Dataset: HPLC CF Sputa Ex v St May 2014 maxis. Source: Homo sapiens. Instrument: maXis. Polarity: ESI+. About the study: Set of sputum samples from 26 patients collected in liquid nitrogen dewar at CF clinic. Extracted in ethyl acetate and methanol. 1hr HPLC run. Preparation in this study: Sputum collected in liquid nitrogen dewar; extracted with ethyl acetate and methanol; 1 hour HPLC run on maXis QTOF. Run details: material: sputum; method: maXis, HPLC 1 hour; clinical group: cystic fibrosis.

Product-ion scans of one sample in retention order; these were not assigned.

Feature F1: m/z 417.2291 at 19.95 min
120.077 74
121.106 49
127.086 100
155.084 89
157.135 59
159.074 55
159.098 72
166.087 53
188.069 61
189.091 52
221.132 66
267.056 55
269.109 53
302.150 86
354.152 55
392.182 57
413.265 49
414.268 62

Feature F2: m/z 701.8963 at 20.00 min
187.144 31
189.125 28
200.104 25
200.138 20
212.101 19
215.141 100
229.154 21
263.139 41
316.191 25
329.150 25
330.148 28
357.179 20
403.254 19
414.237 30
453.234 21
473.234 20
491.246 46
688.305 23

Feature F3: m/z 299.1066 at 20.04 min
100.896 52
112.052 53
130.068 70
136.009 47
142.096 47
148.987 48
158.122 52
171.045 50
180.073 47
186.073 61
208.029 100
210.997 50
211.103 47
221.060 67
224.078 47
255.132 47
255.938 51
283.077 72

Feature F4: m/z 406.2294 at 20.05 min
120.081 97
127.090 60
132.104 100
155.083 95
169.134 45
197.129 68
217.074 60
245.094 65
247.116 52
252.137 64
255.146 63
259.119 47
294.186 64
336.115 56
360.131 49
363.215 57
368.227 89
402.216 44

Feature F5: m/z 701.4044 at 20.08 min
187.146 57
200.142 29
205.092 32
211.137 32
215.140 100
256.133 34
263.137 43
277.120 30
279.173 32
281.192 30
286.174 35
301.151 31
302.121 36
329.147 30
342.204 36
414.229 29
428.141 39
543.312 30

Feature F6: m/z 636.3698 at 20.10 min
132.100 21
136.077 46
159.095 22
185.168 82
187.107 23
201.130 22
213.090 24
213.160 100
215.142 30
227.157 24
229.157 25
230.114 29
243.133 26
247.109 36
263.137 21
265.120 38
295.163 46
342.215 41

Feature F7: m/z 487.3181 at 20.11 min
120.083 52
159.095 21
162.097 42
169.094 21
181.135 21
197.128 31
199.182 28
201.125 59
215.139 100
216.139 28
224.160 22
232.064 19
235.109 30
241.142 22
243.135 60
245.183 19
338.205 18
393.174 19

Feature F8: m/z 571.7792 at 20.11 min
120.079 30
136.076 17
159.099 16
166.088 16
215.136 24
223.107 100
224.116 31
229.118 19
229.156 19
243.134 18
251.107 45
273.140 27
274.142 23
277.124 19
301.138 16
302.137 21
304.167 23
380.151 27

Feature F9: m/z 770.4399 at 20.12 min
136.078 14
171.112 10
199.108 25
199.152 10
201.127 14
211.152 10
227.105 95
228.101 10
229.122 15
243.134 11
279.131 10
326.173 100
327.180 20
351.210 10
425.237 16
441.199 13
455.213 12
542.312 12

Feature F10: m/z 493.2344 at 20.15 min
120.080 100
121.086 64
144.082 55
162.098 53
166.088 45
175.084 52
183.109 66
197.135 41
201.123 48
217.099 49
219.080 50
226.136 47
229.118 45
234.127 39
265.115 39
279.131 39
295.139 55
379.158 44

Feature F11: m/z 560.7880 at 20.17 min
120.081 30
166.091 21
186.089 23
215.139 19
217.134 23
223.110 100
224.111 25
229.155 18
231.171 46
245.075 25
251.103 62
263.141 18
314.151 22
370.178 37
380.148 64
398.166 55
428.245 18
497.234 32

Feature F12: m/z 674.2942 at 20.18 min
120.081 16
132.078 10
166.087 20
177.104 10
199.107 10
213.087 15
231.106 11
249.124 11
251.121 100
252.130 9
263.137 33
277.118 13
278.126 10
279.116 25
316.156 11
330.125 9
360.154 10
408.162 21

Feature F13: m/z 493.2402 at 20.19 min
120.080 53
129.069 34
129.099 41
136.077 39
162.092 36
183.150 39
186.124 36
187.087 40
197.130 30
201.123 100
229.125 39
229.157 37
263.142 30
296.149 30
379.164 40
381.205 34
393.172 43
394.172 35

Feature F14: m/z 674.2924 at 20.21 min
120.080 42
140.072 14
166.086 17
185.095 14
203.102 14
213.085 15
215.142 17
231.101 19
249.124 20
251.121 100
252.130 19
263.139 36
267.133 20
277.122 17
279.118 33
280.120 13
360.153 14
378.164 13

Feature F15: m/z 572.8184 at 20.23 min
120.082 100
129.103 34
166.085 41
169.100 31
201.124 44
215.134 47
219.148 46
243.131 31
247.142 29
254.161 28
263.137 26
273.135 41
277.112 29
299.097 35
301.116 28
315.165 29
417.236 33
466.174 29

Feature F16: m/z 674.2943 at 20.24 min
120.081 25
155.082 14
166.089 16
206.100 17
212.140 13
249.119 15
250.131 16
251.122 100
252.128 19
253.125 16
263.137 27
264.148 17
267.137 24
277.116 15
279.115 43
280.118 13
360.156 15
408.167 18

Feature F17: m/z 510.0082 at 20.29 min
120.079 66
136.079 54
166.089 100
171.078 41
173.129 49
201.126 56
215.139 52
219.086 57
228.138 43
229.156 37
230.161 39
240.169 38
245.186 51
247.073 85
279.174 56
353.251 39
372.185 37
381.249 38

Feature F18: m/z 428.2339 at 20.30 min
120.081 37
130.066 25
143.044 21
159.090 21
162.092 33
166.090 20
185.137 20
187.087 29
201.134 23
217.102 35
235.108 100
256.109 22
274.121 66
301.161 28
302.108 26
391.191 22
425.222 20
426.213 32

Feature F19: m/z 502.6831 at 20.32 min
127.077 43
132.104 33
157.136 30
158.118 100
159.127 31
229.155 86
233.126 21
243.138 24
257.153 22
263.137 33
265.160 37
277.115 26
279.172 28
299.096 21
328.685 33
373.150 39
374.165 24
475.330 23

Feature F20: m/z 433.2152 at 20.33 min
120.081 22
130.064 14
132.079 23
132.107 28
143.046 26
157.137 21
159.088 16
185.127 15
187.085 40
201.125 13
223.138 15
233.067 14
256.111 23
274.120 100
284.098 18
301.154 24
302.114 18
322.141 37

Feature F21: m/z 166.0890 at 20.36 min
116.933 63
120.023 63
120.085 49
121.029 100
123.048 37
124.074 40
125.988 43
126.986 65
130.008 60
130.996 43
134.958 44
140.008 52
141.958 49
143.179 58
145.016 49
149.020 88
156.962 54
164.119 41

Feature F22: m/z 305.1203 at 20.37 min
118.034 49
130.068 30
142.986 29
145.044 91
155.035 30
172.076 100
188.064 30
201.019 31
209.022 33
213.105 44
224.012 32
227.112 32
236.034 31
238.088 43
245.079 30
282.913 32
286.136 31
296.066 32

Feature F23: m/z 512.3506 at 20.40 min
120.081 17
127.090 21
136.080 20
155.083 100
159.094 18
171.114 26
185.057 17
187.149 25
197.135 22
205.101 17
215.139 47
240.173 19
250.156 24
268.166 29
344.143 18
381.253 19
509.281 59
510.297 24

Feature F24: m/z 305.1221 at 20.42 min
129.109 11
132.102 17
145.042 11
146.029 26
172.079 49
174.083 10
193.070 8
203.034 9
213.108 78
225.900 10
241.099 9
255.043 10
259.113 100
260.116 23
261.113 15
263.905 13
301.147 8
305.118 10

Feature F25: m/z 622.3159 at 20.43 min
120.079 23
130.068 17
141.072 15
166.086 16
172.072 15
185.163 15
215.142 17
217.084 41
227.067 29
229.117 17
229.160 14
245.077 100
256.137 13
294.147 16
312.155 16
340.161 16
358.165 43
380.141 14

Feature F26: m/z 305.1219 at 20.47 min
116.021 25
120.084 39
132.018 24
140.991 26
145.046 69
146.029 100
152.005 21
169.093 21
172.038 20
172.078 34
173.936 24
188.997 23
213.106 30
215.109 22
217.108 20
238.952 25
271.069 36
296.083 21

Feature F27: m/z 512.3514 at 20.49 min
120.081 25
127.086 38
132.099 23
143.043 18
143.117 20
155.082 100
158.115 20
166.094 19
201.120 28
215.140 18
229.156 19
233.154 22
240.169 22
243.141 18
245.188 20
268.166 39
509.284 30
510.295 21

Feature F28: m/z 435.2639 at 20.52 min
120.081 63
130.066 38
132.080 77
143.045 72
157.099 50
158.086 38
159.091 77
172.119 43
188.066 53
197.125 35
205.056 37
223.072 40
224.092 36
235.113 35
239.095 38
274.125 51
322.138 100
435.261 88

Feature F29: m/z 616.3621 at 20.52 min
120.081 26
129.101 63
159.092 29
171.111 24
197.133 42
215.138 66
216.140 24
225.122 100
242.183 27
243.134 100
243.172 26
244.139 35
260.199 37
263.143 35
286.147 22
356.230 32
371.163 23
614.241 23

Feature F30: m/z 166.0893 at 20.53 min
107.016 57
115.974 68
116.927 42
120.088 66
125.988 48
128.016 41
128.988 42
130.006 100
131.019 45
138.970 42
140.960 46
142.962 46
148.020 46
149.033 69
154.011 47
158.113 40
163.077 46
164.040 37
